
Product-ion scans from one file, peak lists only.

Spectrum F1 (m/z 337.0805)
285.077 100
286.078 19
287.081 4
